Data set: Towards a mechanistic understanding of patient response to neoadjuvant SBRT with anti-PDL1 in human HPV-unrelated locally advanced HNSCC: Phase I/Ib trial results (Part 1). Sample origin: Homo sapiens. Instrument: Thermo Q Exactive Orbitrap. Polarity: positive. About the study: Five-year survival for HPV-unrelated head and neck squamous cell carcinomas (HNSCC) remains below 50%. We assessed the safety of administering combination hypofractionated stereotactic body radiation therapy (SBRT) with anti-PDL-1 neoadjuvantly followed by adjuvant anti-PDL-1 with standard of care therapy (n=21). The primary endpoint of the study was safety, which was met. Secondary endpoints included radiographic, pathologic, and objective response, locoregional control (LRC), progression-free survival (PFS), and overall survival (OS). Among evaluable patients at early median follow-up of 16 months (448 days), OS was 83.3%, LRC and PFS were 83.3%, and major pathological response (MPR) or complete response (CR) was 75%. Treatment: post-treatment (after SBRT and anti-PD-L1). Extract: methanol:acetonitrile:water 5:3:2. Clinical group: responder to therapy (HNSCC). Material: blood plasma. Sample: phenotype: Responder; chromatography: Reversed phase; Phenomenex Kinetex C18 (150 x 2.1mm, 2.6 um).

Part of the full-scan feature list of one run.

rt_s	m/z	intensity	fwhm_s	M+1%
222	156.077	2.0e5	35	-
222	98.048	2.0e5	28	-
222	177.077	1.9e5	29	-
222	200.093	1.8e5	28	-
222	140.045	1.8e5	16	-
222	150.103	1.8e5	26	-
222	147.067	1.8e5	16	-
222	97.040	1.7e5	17	-
222	123.067	1.7e5	17	-
222	150.066	1.6e5	29	-
222	82.066	1.6e5	29	-
222	154.061	1.5e5	15	-
222	141.066	1.5e5	29	-
222	176.106	1.5e5	26	-
222	195.088	1.2e5	29	-
222	181.072	1.2e5	17	-
222	115.087	1.2e5	28	-
222	137.046	1.1e5	37	-
222	168.077	1.0e5	29	-
222	297.082	1.0e5	36	-
222	188.093	1.0e5	24	-
222	79.030	9.8e4	17	-
222	220.119	9.8e4	29	-
222	180.077	9.2e4	28	-
222	164.082	9.1e4	29	-
222	159.067	8.9e4	17	-
222	205.108	8.7e4	16	-
222	181.108	8.5e4	29	-
222	109.040	8.5e4	28	-
222	132.056	8.2e4	28	-
222	149.095	8.1e4	29	-
222	190.072	8.1e4	33	-
222	178.109	8.0e4	31	-
222	173.082	7.9e4	13	-
222	204.088	7.6e4	28	-
222	151.074	7.5e4	32	-
222	117.030	7.5e4	8	-
222	211.082	7.3e4	3	-
222	116.071	7.2e4	35	-
222	139.050	7.2e4	28	-
222	139.061	7.0e4	26	-
222	119.061	7.0e4	24	-
222	190.109	6.8e4	28	-
222	146.071	6.8e4	21	-
222	153.077	6.6e4	28	-
222	593.157	6.2e4	33	-
222	103.051	5.7e4	11	-
222	165.090	5.6e4	29	-
222	193.072	5.6e4	28	-
222	166.061	5.4e4	26	-
222	114.092	5.3e4	28	-
222	214.109	5.2e4	16	-
222	171.149	5.2e4	32	-
222	167.056	5.0e4	4	-
222	130.061	4.9e4	10	-
222	170.056	4.8e4	11	-
222	207.088	4.6e4	21	-
222	114.055	4.6e4	29	-
222	144.066	4.4e4	38	-
222	143.082	4.4e4	23	-
222	162.066	4.4e4	9	-
222	82.639	4.2e4	4	-
222	216.124	4.1e4	21	-
222	83.486	4.1e4	12	-
222	186.087	3.9e4	10	-
222	162.077	3.7e4	16	-
222	227.104	3.6e4	16	-
222	279.159	3.3e4	29	-
222	229.120	3.2e4	24	-
222	114.068	3.0e4	31	-
222	158.056	3.0e4	29	-
222	176.101	2.9e4	14	-
222	234.098	2.8e4	9	-
222	84.068	2.8e4	6	-
222	216.088	2.7e4	13	-
222	203.093	2.6e4	22	-
222	271.227	2.6e4	30	-
222	222.099	2.5e4	24	-
222	164.095	2.5e4	3	-
222	194.092	2.3e4	16	-
222	224.067	2.1e4	3	-
222	322.078	1.9e4	5	-
222	71.025	1.9e4	7	-
222	192.101	1.8e4	3	-
222	84.033	9.8e4	12	-
222	82.043	6.2e4	5	-
222	80.038	5.3e4	16	-
222	257.114	2.7e4	10	-
222	94.041	2.6e4	9	-
222	610.184	2.0e4	7	-
223	80.949	1.8e5	11	-
223	239.118	5.3e4	8	-
223	702.213	4.6e4	3	-
223	840.525	2.6e4	7	-
223	129.122	1.8e4	3	-
223	141.102	5.2e4	28	-
223	147.079	2.3e4	2	-
224	180.124	3.4e4	19	-
224	96.081	2.3e4	5	-
224	121.975	2.1e4	4	-
224	256.263	2.1e4	4	-
224	113.108	2.3e5	1	-
224	70.066	2.2e5	4	-
224	153.113	2.2e5	11	-
224	140.118	1.2e5	11	-
224	88.076	1.2e5	29	-
224	155.129	9.8e4	1	-
224	125.108	9.8e4	11	-
224	152.118	9.2e4	11	-
224	129.102	7.9e4	2	-
224	114.103	7.6e4	4	-
224	154.134	6.1e4	1	-
224	139.123	5.6e4	3	-
224	110.522	4.8e4	2	-
224	73.077	3.9e4	11	-
224	127.123	3.5e4	3	-
224	130.098	2.9e4	8	-
224	137.107	2.7e4	12	-
224	169.108	2.5e4	3	-
224	86.037	2.3e4	3	-
224	86.074	1.9e4	4	-
225	338.341	5.4e4	5	-
227	226.951	2.1e5	2	-
227	158.964	1.4e5	2	-
227	216.923	9.4e4	1	-
227	132.003	6.0e4	2	-
227	192.062	2.4e5	1	-
227	103.956	2.4e5	1	-
227	412.777	2.2e5	3	-
227	804.551	1.7e5	3	61
227	105.954	1.3e5	1	-
227	146.118	1.2e5	2	-
227	173.067	1.2e5	1	-
227	247.166	1.1e5	1	-
227	118.123	1.0e5	1	-
227	115.558	9.4e4	2	-
227	182.033	9.4e4	2	-
227	768.552	9.1e4	3	53
227	100.113	9.0e4	1	-
227	796.525	8.8e4	1	-
227	725.557	8.3e4	3	54
227	798.539	8.2e4	1	-
227	108.081	8.0e4	1	-
227	156.042	7.9e4	1	-
227	217.105	7.9e4	1	-
227	518.323	7.4e4	6	-
227	116.082	6.4e4	1	-
227	144.102	6.1e4	1	-
227	796.582	5.9e4	4	69
227	115.061	5.8e4	2	-
227	389.973	5.7e4	1	-
227	770.566	5.4e4	4	-
227	794.567	5.4e4	4	-
227	795.570	5.0e4	2	-
227	141.051	4.6e4	3	-
227	272.973	4.4e4	1	-
227	812.615	3.6e4	1	-
227	824.555	3.3e4	1	-
227	399.770	2.5e5	4	-
227	224.988	2.2e5	6	-
227	354.932	2.1e5	2	20
227	102.533	2.1e5	4	-
227	124.544	2.1e5	2	-
227	182.962	1.9e5	11	-
227	756.553	1.9e5	4	59
227	478.293	1.7e5	4	-
227	123.046	1.7e5	4	-
227	82.023	1.6e5	3	-
227	185.023	1.4e5	2	-
227	221.994	1.3e5	7	-
227	542.321	1.3e5	3	36
227	410.762	1.3e5	3	57
227	225.139	1.2e5	1	-
227	198.010	1.2e5	8	-
227	207.501	8.6e4	5	-
227	225.987	8.1e4	7	-
227	412.294	7.7e4	1	-
227	82.015	7.6e4	1	-
227	95.546	7.4e4	1	-
227	140.068	7.0e4	2	-
227	390.772	6.7e4	1	-
227	74.531	6.1e4	1	-
227	171.006	5.5e4	1	-
227	179.991	4.5e4	1	-
227	240.232	4.3e4	2	-
227	137.964	3.9e4	1	-
227	128.107	3.1e4	2	-
227	480.309	3.0e4	1	-
228	420.282	7.3e4	2	-
228	131.053	2.5e4	1	-
228	111.541	1.9e5	6	-
228	400.271	1.4e5	4	-
228	689.559	1.2e5	5	-
228	131.022	1.0e5	5	-
228	413.279	7.7e4	4	-
228	129.525	6.8e4	5	-
228	156.077	5.1e4	7	-
229	138.055	2.5e5	2	-
229	749.588	2.0e5	5	-
229	546.355	1.8e5	5	29
229	720.553	1.8e5	5	49
229	510.355	1.5e5	5	-
229	203.066	1.4e5	7	-
229	87.510	1.3e5	4	-
229	280.655	1.3e5	3	-
229	352.291	1.2e5	4	-
229	813.683	1.2e5	5	-
229	82.066	1.2e5	15	-
229	83.082	1.2e5	11	-
229	763.594	1.1e5	4	-
229	301.168	1.1e5	3	-
229	108.523	1.1e5	6	-
229	82.639	1.0e5	5	-
229	785.651	9.1e4	5	-
229	202.509	8.8e4	6	-
229	131.024	8.5e4	7	-
229	108.525	8.1e4	5	-
229	759.635	7.2e4	6	-
229	438.298	6.7e4	4	-
229	141.951	5.8e4	6	-
229	342.779	5.2e4	3	-
229	125.000	9.2e4	4	-
229	110.522	2.3e5	2	-
229	391.778	1.3e5	5	-
229	329.270	1.1e5	4	-
229	205.017	1.1e5	4	-
229	140.011	1.1e5	19	-
229	83.041	9.9e4	2	-
229	83.486	9.6e4	3	-
229	132.035	9.5e4	7	-
229	108.962	7.9e4	5	-
229	224.992	7.3e4	7	-
229	183.010	6.8e4	7	-
229	690.562	5.0e4	3	-
230	132.531	2.6e5	7	-
230	497.343	2.6e5	7	-
230	237.020	2.1e5	7	-
230	150.996	1.9e5	16	-
230	124.957	1.8e5	9	-
230	90.508	1.8e5	7	-
230	168.999	1.7e5	16	-
230	342.278	1.4e5	4	-
230	211.513	1.1e5	4	-
230	811.668	1.1e5	5	57
230	191.014	9.9e4	3	-
230	380.256	9.8e4	6	-
230	150.988	9.1e4	4	-
230	185.056	7.9e4	4	-
230	207.017	7.8e4	6	-
230	166.954	6.0e4	3	-
230	449.995	6.0e4	1	-
230	193.999	5.9e4	11	-
230	91.505	5.4e4	8	-
230	119.014	1.6e5	12	-
230	193.006	5.7e4	4	-
231	98.513	2.3e5	8	-
231	137.037	1.4e5	5	-
231	192.022	1.3e5	8	-
231	113.017	8.4e4	9	-
231	85.068	8.2e4	10	-
231	103.032	7.0e4	5	-
231	138.995	6.6e4	6	-
231	112.520	6.5e4	7	-
231	476.953	5.5e4	2	-
231	215.984	5.1e4	6	-
231	169.997	5.0e4	12	-
231	224.012	4.7e4	2	-
231	198.017	4.1e4	2	-
231	196.017	2.0e5	6	-
231	125.530	2.0e5	11	-
231	172.956	1.7e5	8	-
231	181.014	1.5e5	7	-
231	141.983	1.4e5	8	-
231	213.983	1.3e5	8	-
231	133.993	8.9e4	9	-
231	302.176	8.1e4	6	-
231	387.036	6.7e4	2	-
231	483.328	6.5e4	4	-
231	239.118	5.6e4	6	-
231	403.968	4.7e4	6	-
231	508.376	9.1e4	6	-
231	83.486	9.0e4	10	-
231	790.558	7.6e4	6	-
231	130.035	6.2e4	8	-
231	226.012	5.8e4	4	-
232	568.339	1.8e5	5	-
232	494.324	5.7e4	9	-
232	376.046	5.2e4	8	-
232	91.007	4.3e4	3	-
232	106.050	3.9e4	7	-
232	184.986	1.2e5	8	-
232	142.967	5.1e4	5	-
232	155.994	4.8e4	4	-
232	94.546	2.3e5	7	-
232	80.050	2.1e5	17	-
232	111.522	1.1e5	9	-
232	111.092	7.1e4	7	-
232	157.989	6.1e4	5	-
232	100.113	4.9e4	3	-
233	158.986	1.1e5	10	-
233	569.343	7.0e4	6	-
233	157.134	4.3e4	3	-
233	184.097	3.7e4	3	-
233	83.041	1.0e5	4	-
233	371.327	8.0e4	6	-
233	369.025	7.5e4	9	-
233	196.024	7.4e4	11	-
233	102.075	5.4e4	2	-
233	377.045	4.8e4	2	-
233	297.242	4.6e4	11	-
233	98.080	4.2e4	3	-
233	336.018	3.7e4	3	-
233	174.514	3.2e4	5	-
233	128.082	3.0e4	2	-
234	172.523	9.4e4	5	-
234	185.983	4.3e4	5	-
234	95.546	4.0e4	3	-
234	389.973	3.0e4	1	-
234	150.528	4.9e4	4	-
235	199.069	1.8e5	12	-
235	291.012	1.7e5	6	-
235	182.526	1.2e5	4	-
235	332.038	9.4e4	7	-
235	323.019	6.2e4	19	-
235	193.504	5.2e4	5	-
235	82.015	5.2e4	15	-
235	207.501	5.0e4	2	-
235	393.002	4.6e4	6	-
235	146.118	4.5e4	11	-
235	181.026	3.9e4	7	-
235	362.049	9.2e4	5	-
235	88.113	4.8e4	7	-
235	631.192	3.5e4	2	-
236	321.022	1.5e5	5	-
236	175.511	1.1e5	10	-
236	339.038	6.5e4	8	-
236	378.240	4.9e4	4	-
236	139.087	4.6e4	3	-
236	173.521	4.5e4	3	-
236	171.076	9.2e4	22	-
236	217.104	8.2e4	10	-
236	293.007	6.9e4	6	-
236	173.078	6.4e4	9	-
236	156.984	5.8e4	8	-
236	185.023	5.3e4	14	-
236	108.962	4.7e4	5	-
236	196.097	3.9e4	5	-
236	111.537	3.4e4	2	-
236	174.149	4.2e4	4	-
237	69.046	1.9e5	23	-
237	160.080	7.8e4	13	-
237	161.015	7.2e4	5	-
237	373.017	4.4e4	9	-
237	196.997	4.4e4	4	-
237	160.097	4.2e4	8	-
238	363.996	6.5e4	12	-
238	612.183	4.8e4	2	-
238	70.014	4.6e4	5	-
238	117.055	3.6e4	3	-
238	183.065	3.0e4	3	-
238	83.041	7.7e4	3	-
238	125.964	5.0e4	14	-
238	164.071	3.4e4	6	-
238	94.547	1.3e5	3	-
238	142.123	7.5e4	28	-
238	147.113	6.8e4	16	-
238	85.067	5.8e4	2	-
238	158.118	5.2e4	19	-
238	85.040	5.1e4	5	-
238	184.097	5.0e4	3	-
238	139.087	4.6e4	5	-
238	662.057	4.3e4	4	-
238	127.972	4.2e4	4	-
238	95.086	4.0e4	6	-
239	88.040	2.6e5	11	-
239	98.014	1.9e5	10	-
239	110.024	1.8e5	12	-
239	94.547	1.7e5	12	-
239	194.118	5.4e4	12	-
239	326.937	4.3e4	6	-
239	156.077	3.9e4	5	-
239	155.070	3.2e4	4	-
239	582.207	2.3e5	9	-
239	89.009	2.1e5	10	-
239	154.967	1.7e5	16	-
239	166.991	1.7e5	18	-
239	195.020	1.6e5	4	-
239	318.060	1.5e5	14	23
239	196.993	1.4e5	16	-
239	323.981	1.3e5	9	-
239	537.166	1.3e5	24	-
239	212.986	1.2e5	3	-
239	178.084	1.2e5	14	-
239	171.959	1.1e5	8	-
239	350.015	9.5e4	8	-
239	166.004	8.8e4	4	-
239	340.020	8.5e4	14	-
239	149.071	8.4e4	23	-
239	657.226	7.7e4	3	-
239	370.023	7.0e4	13	-
